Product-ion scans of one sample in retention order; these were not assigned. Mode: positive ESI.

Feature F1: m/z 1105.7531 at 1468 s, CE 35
Ion m/z = 1060.5649 1081.9791 1093.6947
Intensity = 34 100 80

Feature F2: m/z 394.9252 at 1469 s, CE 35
Ion m/z = 133.1783 139.9798 169.2189 240.1810 292.9916 327.0024 334.1385 361.4485 366.6769 371.9656 376.0373 376.9083 379.1206 387.1679
Intensity = 18 21 14 18 37 22 31 14 30 11 17 100 36 21

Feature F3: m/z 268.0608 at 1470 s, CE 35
Ion m/z = 183.9428 212.1722 226.9001 249.0022 250.0148
Intensity = 4 100 17 4 24

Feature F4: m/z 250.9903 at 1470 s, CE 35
Ion m/z = 117.0232 135.9969 137.0741 175.0208 195.0381 208.9140 210.0391 223.0871 226.9313 227.9619 233.0117 234.0871 235.0063 236.2822
Intensity = 6 9 8 16 7 34 76 6 13 17 100 7 21 9

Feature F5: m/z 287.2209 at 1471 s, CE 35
Ion m/z = 111.0295 125.0338 161.0645 163.1647 194.8574 199.0273 222.8683 225.0183 244.1321 246.0922 269.1482 271.0854 277.1460 277.9684
Intensity = 9 17 10 19 9 27 26 43 12 36 100 47 8 19

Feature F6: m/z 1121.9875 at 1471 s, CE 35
Ion m/z = 678.1513 746.1875 758.0627 767.2463 768.1424 778.1637 877.6135 878.2616 879.2435 890.1869 891.1117 970.1592 990.1846 991.1272
Intensity = 7 8 8 17 5 25 5 31 11 51 4 5 100 10

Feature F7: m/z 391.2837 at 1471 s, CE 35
Ion m/z = 149.0283 150.0461 167.1301 168.0093 261.8888 279.8652 301.2671 302.8788 345.9198 347.2256 348.0102 350.8612 363.8708 371.4173
Intensity = 100 37 8 9 8 28 4 7 10 10 5 7 4 6

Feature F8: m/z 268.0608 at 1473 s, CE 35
Ion m/z = 212.1803 226.8862 250.0424 252.2297
Intensity = 100 19 26 11

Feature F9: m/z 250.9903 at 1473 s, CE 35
Ion m/z = 98.9793 117.0942 136.0910 137.0152 175.0289 195.1930 205.1700 209.2456 210.0532 226.8745 227.8223 232.9842 234.0488 235.0053
Intensity = 5 11 9 6 26 6 8 50 48 14 28 100 8 21

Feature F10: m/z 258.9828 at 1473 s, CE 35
Ion m/z = 184.9358 217.9238 241.0889
Intensity = 4 100 12

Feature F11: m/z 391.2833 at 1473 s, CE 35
Ion m/z = 149.1206 150.0801 166.9397 168.1215 261.0137 279.7064 302.7548 347.1221 350.3226 373.9625 375.2952
Intensity = 100 36 20 10 4 29 3 4 11 12 19

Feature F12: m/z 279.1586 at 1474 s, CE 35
Ion m/z = 149.0184 166.8548 205.0277 221.2206 233.2437 236.1173 237.7628 255.7429 261.1146
Intensity = 26 38 99 6 8 5 100 8 39

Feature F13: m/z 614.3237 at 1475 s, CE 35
Ion m/z = 283.2628 399.2824 463.5109 468.2300 499.8068 521.8991 534.6966 549.9590 567.9972 570.6542 572.7130 580.9023 595.2879 599.6823
Intensity = 18 39 48 41 51 31 21 100 61 56 68 47 24 24

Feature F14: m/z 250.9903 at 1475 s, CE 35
Ion m/z = 117.0631 136.0307 145.0513 172.9881 175.0596 180.0218 193.1308 208.9714 209.9746 226.9588 227.9940 232.8899 233.9332 235.0137
Intensity = 15 7 7 10 22 15 7 69 99 18 20 100 8 24

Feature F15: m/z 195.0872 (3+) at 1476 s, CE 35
Ion m/z = 88.9562 133.0652 137.9685 151.0889 163.0945 176.8863
Intensity = 7 9 100 8 3 33

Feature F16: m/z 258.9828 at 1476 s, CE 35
Ion m/z = 184.9790 215.0281 217.8949 241.0319
Intensity = 4 3 100 14

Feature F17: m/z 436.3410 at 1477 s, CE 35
Ion m/z = 148.9798 260.2536 278.8586 391.0285 395.0438 417.9498
Intensity = 5 5 5 100 7 5

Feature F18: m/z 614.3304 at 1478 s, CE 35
Ion m/z = 265.1270 518.1459 542.9322 554.6376 567.8163 568.6784 571.0641 572.7172 573.3455 593.6894 595.8797
Intensity = 15 8 30 6 65 16 5 9 13 11 100

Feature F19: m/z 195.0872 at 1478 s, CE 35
Ion m/z = 88.9983 109.9649 133.0083 138.0939 151.0227 176.9101
Intensity = 8 3 14 100 6 33

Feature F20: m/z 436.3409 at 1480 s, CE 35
Ion m/z = 391.0147 394.8243 418.1889
Intensity = 100 7 4

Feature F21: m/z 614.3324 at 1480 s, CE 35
Ion m/z = 303.2104 357.7050 496.6627 552.6974 568.6576 572.9050 586.7598 596.0495 596.8782
Intensity = 12 11 12 57 40 10 13 100 12

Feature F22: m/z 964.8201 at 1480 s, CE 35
Ion m/z = 883.5762 905.1057 918.4072 945.0287 946.7388
Intensity = 73 14 64 100 15

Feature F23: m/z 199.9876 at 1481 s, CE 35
Ion m/z = 158.9431 181.7879
Intensity = 100 7

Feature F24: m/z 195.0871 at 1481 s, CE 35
Ion m/z = 89.0450 133.0692 138.0817 151.0635 176.8932
Intensity = 8 10 100 5 38

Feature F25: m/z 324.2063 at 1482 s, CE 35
Ion m/z = 212.0859 268.1810
Intensity = 3 100

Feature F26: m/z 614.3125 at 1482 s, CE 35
Ion m/z = 348.8390 374.4482 463.1853 520.0666 566.8098 567.7934 571.8115 572.8254 593.8102 597.0737
Intensity = 18 9 34 14 10 54 11 100 52 42

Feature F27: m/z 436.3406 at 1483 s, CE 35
Ion m/z = 167.1659 279.2209 390.3685 391.0334 394.9750 417.8410
Intensity = 4 3 15 100 8 5

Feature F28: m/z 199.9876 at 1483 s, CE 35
Ion m/z = 158.9201 181.9869
Intensity = 100 4

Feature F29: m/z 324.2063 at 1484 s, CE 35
Ion m/z = 212.1710 268.1646
Intensity = 4 100

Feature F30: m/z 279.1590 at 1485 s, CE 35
Ion m/z = 91.0953 149.0427 167.0455 201.1314 205.0108 207.1091 233.0209 237.0967 237.8744 251.0416 260.8785 262.0396
Intensity = 3 48 21 10 100 4 4 9 75 4 32 4

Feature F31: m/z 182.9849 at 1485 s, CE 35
Ion m/z = 141.8502
Intensity = 100

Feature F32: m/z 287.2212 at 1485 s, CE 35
Ion m/z = 160.8854 186.9959 189.1060 198.9795 203.0435 217.1883 225.0670 245.0178 245.8715 266.9868 268.2337 268.9815 269.9783 271.0352
Intensity = 8 16 12 15 15 14 24 18 19 11 33 100 22 25

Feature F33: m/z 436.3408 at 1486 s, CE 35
Ion m/z = 149.8164 187.0355 283.0797 358.1524 378.3913 390.8969 391.6631 392.3106 396.0666 401.2384 407.1750 407.9980 419.0237 428.8138
Intensity = 5 4 6 5 4 45 63 100 19 12 4 4 45 12

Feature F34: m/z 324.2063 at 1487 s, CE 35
Ion m/z = 212.1877 268.1815
Intensity = 3 100

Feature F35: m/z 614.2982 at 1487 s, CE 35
Ion m/z = 484.0456 523.7952 533.4775 534.8152 557.7712 567.8181 569.8580 573.0833 573.8672 575.8788 578.9739 583.9393 595.8391 596.8181
Intensity = 25 22 39 54 33 31 83 34 60 100 20 34 83 85

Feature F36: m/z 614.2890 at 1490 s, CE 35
Ion m/z = 288.2921 354.4082 485.5300 514.0278 540.2460 552.8339 558.7708 568.9460 572.7917 580.1579 585.8975 586.6108 595.7907 596.8991
Intensity = 13 19 20 51 27 14 20 22 83 10 17 15 100 20

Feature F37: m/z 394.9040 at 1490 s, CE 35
Ion m/z = 239.0293 278.1818 304.9111 332.2991 338.8784 348.1999 349.1152 353.9203 359.1139 370.6767 376.0239 377.1000 378.6612 385.9699
Intensity = 29 43 29 31 31 55 84 100 37 39 42 63 50 70

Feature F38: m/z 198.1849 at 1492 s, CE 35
Ion m/z = 69.0255 81.0239 83.0968 93.0513 95.0355 96.9618 99.9915 107.0289 111.0983 114.0750 121.0375 128.1414 157.0484 180.0699
Intensity = 55 53 93 34 44 100 39 61 42 29 64 28 34 32

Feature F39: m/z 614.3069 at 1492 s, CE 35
Ion m/z = 463.4506 469.2314 488.1168 566.2711 570.9808 576.7233 581.8111 585.9212 596.0138 597.1445 598.3315 599.0970 603.9388 605.2361
Intensity = 25 42 46 42 27 32 41 49 100 36 21 32 24 26

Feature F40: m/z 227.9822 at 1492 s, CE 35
Ion m/z = 186.9319 209.9621
Intensity = 100 6

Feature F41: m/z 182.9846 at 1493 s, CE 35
Ion m/z = 141.8464
Intensity = 100

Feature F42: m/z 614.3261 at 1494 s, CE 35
Ion m/z = 347.1799 357.1671 523.2390 525.3798 527.8496 546.8976 557.9777 568.2607 572.9163 573.6437 586.4363 590.9230 591.8609 595.9872
Intensity = 13 24 15 14 27 8 22 30 26 11 56 16 15 100

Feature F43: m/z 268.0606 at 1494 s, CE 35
Ion m/z = 212.1186 226.9493 249.9953 252.0849
Intensity = 100 13 26 7

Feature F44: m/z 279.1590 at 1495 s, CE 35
Ion m/z = 149.0173 166.9781 204.9464 223.0877 234.9568 237.2285 237.9655 251.0442 255.2513 260.9921
Intensity = 40 32 100 5 10 15 67 8 8 29

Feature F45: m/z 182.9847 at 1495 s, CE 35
Ion m/z = 141.8774
Intensity = 100

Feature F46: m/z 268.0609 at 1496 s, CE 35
Ion m/z = 184.1485 212.1756 226.9738 240.0961 245.0429 250.0182 253.2171
Intensity = 6 100 22 3 5 29 3

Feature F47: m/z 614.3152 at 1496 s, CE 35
Ion m/z = 450.9094 541.3294 568.8970 573.2076 576.6340 582.4421 594.6766 595.5950 596.2709 597.8344 598.5503 599.6907 600.4323 604.6119
Intensity = 12 8 10 25 34 70 56 100 45 13 22 30 36 29

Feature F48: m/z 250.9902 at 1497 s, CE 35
Ion m/z = 117.0011 136.1099 173.0322 174.0556 175.0171 180.1818 195.0458 208.0228 208.9811 209.9250 226.9283 227.9738 232.9470 234.9494
Intensity = 23 8 6 7 34 17 9 6 50 67 19 9 100 25

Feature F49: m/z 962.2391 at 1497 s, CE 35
Ion m/z = 869.6385 880.3137 916.7026
Intensity = 37 58 100

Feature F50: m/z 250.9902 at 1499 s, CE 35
Ion m/z = 117.0656 136.1492 173.0152 174.8673 180.0885 181.0479 204.9840 208.9460 210.0078 226.7556 227.9341 233.0577 234.0682 234.9645
Intensity = 16 10 5 20 8 7 6 69 61 16 11 100 9 18

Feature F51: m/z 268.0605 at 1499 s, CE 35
Ion m/z = 184.2249 208.9731 212.1385 226.8664 244.8174 250.0568 252.1786
Intensity = 3 3 100 20 7 19 5

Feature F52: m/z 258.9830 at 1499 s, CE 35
Ion m/z = 185.0957 218.0254 240.0306 241.0071
Intensity = 4 100 5 11

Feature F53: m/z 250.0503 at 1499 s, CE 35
Ion m/z = 173.1047 193.0372 209.0011 226.8765 232.1356 234.0287
Intensity = 3 3 100 25 5 8

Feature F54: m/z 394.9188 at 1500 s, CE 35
Ion m/z = 151.1985 245.2043 265.2948 301.2288 307.1123 338.9122 351.0545 351.8767 352.7150 353.9270 367.9157 376.7416 385.3516 387.9767
Intensity = 80 11 16 22 11 34 51 14 19 34 20 69 100 23

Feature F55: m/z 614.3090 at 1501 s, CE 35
Ion m/z = 323.6880 420.1900 464.4045 525.5571 539.9025 567.8127 571.7294 572.7846 573.9865 578.0556 586.9606 595.7433 596.5782 597.6100
Intensity = 12 12 13 56 31 17 8 44 15 61 6 100 15 82

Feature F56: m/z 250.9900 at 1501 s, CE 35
Ion m/z = 117.0900 173.9857 174.9989 180.0697 193.0109 208.9046 209.9851 226.8553 227.9510 232.0974 233.0795 234.1448 235.0429 236.0076
Intensity = 16 21 28 7 11 82 64 20 23 13 100 10 16 9

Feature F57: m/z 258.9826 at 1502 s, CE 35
Ion m/z = 184.9357 217.9390 235.7764 241.1721
Intensity = 5 100 3 8

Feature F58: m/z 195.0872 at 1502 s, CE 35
Ion m/z = 88.9952 110.0931 133.0651 137.9657 151.0181 154.0237 163.0094 177.0486 179.0268
Intensity = 11 4 11 100 10 4 4 36 3

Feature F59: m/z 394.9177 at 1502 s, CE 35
Ion m/z = 238.9474 253.2935 262.1677 265.0592 282.1911 310.2917 315.2319 320.3177 349.4088 351.9360 354.0125 366.9403 374.2041 385.2300
Intensity = 80 44 48 41 40 33 37 26 51 57 59 88 41 100

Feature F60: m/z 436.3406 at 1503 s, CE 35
Ion m/z = 390.9935
Intensity = 100

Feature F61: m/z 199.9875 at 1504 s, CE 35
Ion m/z = 158.9672
Intensity = 100

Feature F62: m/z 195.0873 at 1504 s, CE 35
Ion m/z = 88.9958 133.0065 138.0040 151.1398 163.0859 177.0045
Intensity = 14 12 100 7 3 34

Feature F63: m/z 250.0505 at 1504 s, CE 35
Ion m/z = 173.0696 174.1449 208.9125 226.8317 232.0261 233.9556
Intensity = 7 4 100 29 5 9

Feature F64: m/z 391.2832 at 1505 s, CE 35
Ion m/z = 148.9028 150.0733 166.9989 167.9864 279.1317 280.1910 292.1280 332.9720 346.7148 348.0955 348.9167 351.1585 364.2940 374.0705
Intensity = 100 53 18 12 7 26 8 11 10 13 7 15 12 7

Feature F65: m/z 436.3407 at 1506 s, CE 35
Ion m/z = 148.9316 260.9899 279.0821 390.3757 391.0355 395.0457 417.7777 418.8884
Intensity = 3 5 4 10 100 7 5 3

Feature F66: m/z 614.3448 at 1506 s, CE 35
Ion m/z = 459.3363 485.1953 523.0943 567.3171 569.9451 573.1290 585.5437 587.5165 589.2051 591.7724 596.0430 596.9166 597.8215 604.4683
Intensity = 7 16 36 6 23 6 7 6 68 16 66 100 13 18

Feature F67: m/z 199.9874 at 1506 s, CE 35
Ion m/z = 158.9320 182.1039
Intensity = 100 3

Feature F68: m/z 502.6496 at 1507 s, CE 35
Ion m/z = 271.3316 308.3365 404.3286 405.9588 414.2946 427.7309 455.8480 457.1074 462.0841 467.2356 484.1214 485.0274 486.7387 490.3753
Intensity = 10 11 11 33 10 14 30 10 43 26 52 100 11 41

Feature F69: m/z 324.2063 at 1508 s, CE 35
Ion m/z = 212.1450 268.1544
Intensity = 4 100

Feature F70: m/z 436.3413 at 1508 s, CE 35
Ion m/z = 391.0214 417.9266 419.0231
Intensity = 100 7 4

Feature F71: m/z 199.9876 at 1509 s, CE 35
Ion m/z = 158.8783
Intensity = 100

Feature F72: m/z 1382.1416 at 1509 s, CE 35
Ion m/z = 1380.8641
Intensity = 100

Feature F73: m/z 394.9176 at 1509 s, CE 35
Ion m/z = 149.0109 164.8330 283.0631 293.2237 299.1525 323.1390 349.1716 351.1915 354.0355 354.7703 367.0195 376.2155 377.3442 381.1929
Intensity = 15 8 27 23 12 11 35 22 100 18 18 23 55 32

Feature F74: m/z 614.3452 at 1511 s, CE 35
Ion m/z = 504.2093 533.6907 539.9642 557.5455 566.7319 568.6415 570.8457 573.0826 577.7863 588.9089 595.7009 596.7116 598.7797
Intensity = 27 7 9 30 6 13 50 20 100 16 55 76 8

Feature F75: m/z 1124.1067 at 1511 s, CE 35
Ion m/z = 678.2502 878.8369 891.3660 892.1797 990.4673 992.2499
Intensity = 36 75 100 47 60 11

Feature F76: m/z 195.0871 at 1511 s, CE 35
Ion m/z = 88.9890 133.0989 138.0481 151.1211 176.8913
Intensity = 7 10 100 4 32

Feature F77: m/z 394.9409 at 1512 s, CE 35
Ion m/z = 172.0716 322.3970 339.0846 347.2278 348.9501 353.9430 354.8847 359.9027 366.7231 371.2152 371.9210 374.8228 376.0663 376.9737
Intensity = 14 15 31 16 32 100 20 18 10 22 40 16 12 77

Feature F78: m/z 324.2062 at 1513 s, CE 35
Ion m/z = 212.1335 268.1910
Intensity = 3 100

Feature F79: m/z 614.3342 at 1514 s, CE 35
Ion m/z = 295.3093 314.9858 426.3806 477.9769 486.0139 533.4022 567.9489 570.1368 572.8000 577.8866 590.2938 596.7101 598.7657 599.5032
Intensity = 24 41 8 11 38 38 34 17 67 16 13 100 37 34

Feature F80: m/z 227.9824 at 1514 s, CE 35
Ion m/z = 186.9998
Intensity = 100

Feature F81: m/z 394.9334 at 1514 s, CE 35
Ion m/z = 125.0360 198.2459 223.0738 238.2045 260.9963 277.8688 322.3577 339.1520 349.3902 358.6896 376.9470 378.6552 380.4281 382.9385
Intensity = 23 11 13 17 32 26 17 19 40 17 100 31 30 55

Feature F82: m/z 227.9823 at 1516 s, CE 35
Ion m/z = 186.9081 210.0198 221.8707
Intensity = 100 5 5

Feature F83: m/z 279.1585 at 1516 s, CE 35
Ion m/z = 148.8866 167.0320 193.1307 204.9008 223.0863 234.9104 238.0142 243.2024 251.7631 255.7939 261.0215 263.0703
Intensity = 35 35 4 100 4 3 50 3 7 6 30 4

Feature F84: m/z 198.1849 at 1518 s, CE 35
Ion m/z = 69.0283 81.0406 83.0104 93.0708 95.0965 97.0682 100.0977 107.0627 110.9909 113.9178 121.0493 128.1421 156.9960 180.1470
Intensity = 53 45 100 45 48 80 29 60 32 42 48 23 48 38

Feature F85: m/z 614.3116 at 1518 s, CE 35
Ion m/z = 355.4017 518.0782 523.5784 543.1816 568.0068 568.8163 571.2487 572.2094 573.1130 575.7620 588.0672 595.8135 597.8009 604.9016
Intensity = 23 16 7 26 19 14 13 12 10 33 19 100 15 50

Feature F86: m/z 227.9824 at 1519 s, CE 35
Ion m/z = 186.9210 210.1068
Intensity = 100 5

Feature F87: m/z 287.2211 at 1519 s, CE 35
Ion m/z = 124.9980 163.0937 175.1225 187.0255 199.1835 224.7693 246.1370 246.9217 258.9630 263.7476 269.3317 270.0881 271.0204 271.9343
Intensity = 20 14 25 17 17 20 39 14 13 20 100 18 77 19

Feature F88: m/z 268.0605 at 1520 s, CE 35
Ion m/z = 208.1575 212.0929 227.0305 244.8020 250.0172 252.1523
Intensity = 5 100 16 3 20 6

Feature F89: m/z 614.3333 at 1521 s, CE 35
Ion m/z = 357.3207 468.4312 522.3150 528.7480 567.7868 568.9053 573.0253 585.2753 587.8630 588.4716 595.5733 599.1254 603.0817 607.5915
Intensity = 12 13 55 12 28 20 53 12 15 17 67 13 100 22

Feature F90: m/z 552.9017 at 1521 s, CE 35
Ion m/z = 315.9069 357.2073 379.3932 422.8475 457.0090 491.8591 507.0516 508.9464 511.4688 516.8963 524.8432 532.4715 535.2262 538.7579
Intensity = 23 25 31 45 40 31 74 23 100 39 61 49 57 25

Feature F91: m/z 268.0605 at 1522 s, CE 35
Ion m/z = 94.9625 212.0557 226.9351 244.7265 250.0231 252.0963
Intensity = 4 100 17 3 23 6

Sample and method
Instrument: LTQ-FT (Thermo Fisher Scientific)
Sample: blank or medium control
Project: LC-MS analysis of parsley
